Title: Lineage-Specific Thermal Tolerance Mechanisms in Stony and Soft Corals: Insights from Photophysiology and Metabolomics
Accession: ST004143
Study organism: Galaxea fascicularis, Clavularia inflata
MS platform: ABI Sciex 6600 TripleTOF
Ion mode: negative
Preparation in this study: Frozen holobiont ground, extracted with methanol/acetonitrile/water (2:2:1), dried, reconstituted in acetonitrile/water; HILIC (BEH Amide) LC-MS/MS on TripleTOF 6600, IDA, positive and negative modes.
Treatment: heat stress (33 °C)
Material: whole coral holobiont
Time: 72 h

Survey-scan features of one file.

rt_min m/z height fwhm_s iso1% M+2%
0.70 106.041 9.5e6 14 - -
0.70 477.359 8.5e6 10 - -
0.70 79.030 8.5e6 12 - -
0.70 381.265 7.9e6 10 - -
0.70 87.020 5.8e6 13 - -
0.70 786.530 5.6e6 3 - -
0.70 135.020 4.3e6 16 - -
0.70 373.202 4.1e6 5 - -
0.70 1142.821 3.4e6 3 - -
0.70 197.914 2.7e6 3 - -
0.70 788.529 2.7e6 3 - -
0.70 509.242 2.5e6 9 - -
0.71 99.020 7.7e6 13 - -
0.71 509.349 6.5e6 5 - -
0.71 347.186 5.1e6 9 - -
0.71 274.003 4.4e6 11 - -
0.71 82.030 4.4e6 13 - -
0.71 110.036 4.3e6 11 - -
0.71 87.009 3.4e6 12 - -
0.71 409.312 3.1e6 5 - -
0.71 545.326 2.6e6 5 - -
0.71 363.182 2.1e6 8 - -
0.71 332.195 2.0e6 8 - -
0.71 93.021 1.7e6 11 - -
0.71 230.997 1.7e6 11 - -
0.71 88.004 1.7e6 11 - -
0.71 200.986 1.6e6 9 - -
0.71 93.029 1.6e6 9 - -
0.71 115.051 1.5e6 9 - -
0.71 317.176 1.3e6 4 - -
0.71 137.941 1.3e6 6 - -
0.71 133.052 1.2e6 7 - -
0.72 295.192 3.1e6 7 - -
0.72 589.416 2.7e6 3 - -
0.72 111.020 2.3e6 11 - -
0.72 212.002 2.2e6 13 - -
0.72 624.389 2.1e6 3 - -
0.72 102.010 2.0e6 14 - -
0.72 120.057 1.8e6 11 - -
0.72 223.029 1.7e6 8 - -
0.72 122.036 1.7e6 12 - -
0.72 80.965 1.6e6 5 - -
0.72 97.004 1.1e6 11 - -
0.73 98.025 5.6e6 7 - -
0.73 493.354 4.7e6 7 - -
0.73 230.013 3.7e6 11 - -
0.73 463.379 2.6e6 5 - -
0.73 319.167 2.6e6 3 - -
0.73 309.280 2.5e6 3 - -
0.73 274.145 2.3e6 3 - -
0.73 75.809 1.9e6 3 - -
0.73 335.296 1.8e6 3 - -
0.73 149.011 1.2e6 7 - -
0.74 209.057 7.6e6 4 - -
0.74 307.265 6.7e6 8 - -
0.74 100.999 5.8e6 11 - -
0.74 297.280 5.4e6 4 - -
0.74 629.455 4.1e6 3 - -
0.74 274.987 3.5e6 7 - -
0.74 313.181 3.4e6 9 - -
0.74 1099.744 3.3e6 5 44 -
0.74 389.197 2.5e6 7 - -
0.74 311.296 2.5e6 6 - -
0.74 260.247 2.2e6 4 - -
0.74 216.982 1.9e6 11 - -
0.74 182.047 1.6e6 11 - -
0.74 667.423 1.4e6 5 - -
0.74 491.338 1.3e6 4 - -
0.74 110.025 1.2e6 6 - -
0.75 1097.727 4.5e6 5 65 -
0.75 1073.728 3.9e6 8 56 -
0.75 627.439 3.2e6 3 - -
0.75 184.062 2.4e6 5 - -
0.75 75.009 2.4e6 11 - -
0.75 359.187 2.3e6 5 - -
0.75 118.041 1.7e6 7 - -
0.75 185.999 1.6e6 3 - -
0.75 167.036 1.4e6 7 - -
0.75 385.236 1.2e6 4 - -
0.76 257.228 8.9e6 5 - -
0.76 112.015 3.6e6 12 - -
0.76 112.999 2.7e6 11 - -
0.76 1095.715 2.3e6 5 89 -
0.76 157.052 2.3e6 11 - -
0.76 316.200 2.2e6 13 - -
0.76 195.103 1.8e6 7 - -
0.76 159.031 1.6e6 11 - -
0.76 80.002 1.2e6 10 - -
0.76 181.052 1.2e6 5 - -
0.76 250.036 1.1e6 5 - -
0.76 858.500 1.1e6 4 - -
0.77 269.249 1.0e7 3 21 -
0.77 311.223 7.4e6 8 26 -
0.77 439.343 4.0e6 3 - -
0.77 1069.699 3.6e6 5 79 -
0.77 335.044 2.4e6 8 - -
0.77 272.020 2.0e6 5 - -
0.77 350.206 1.8e6 6 - -
0.77 111.009 1.6e6 5 - -
0.77 226.072 1.4e6 6 - -
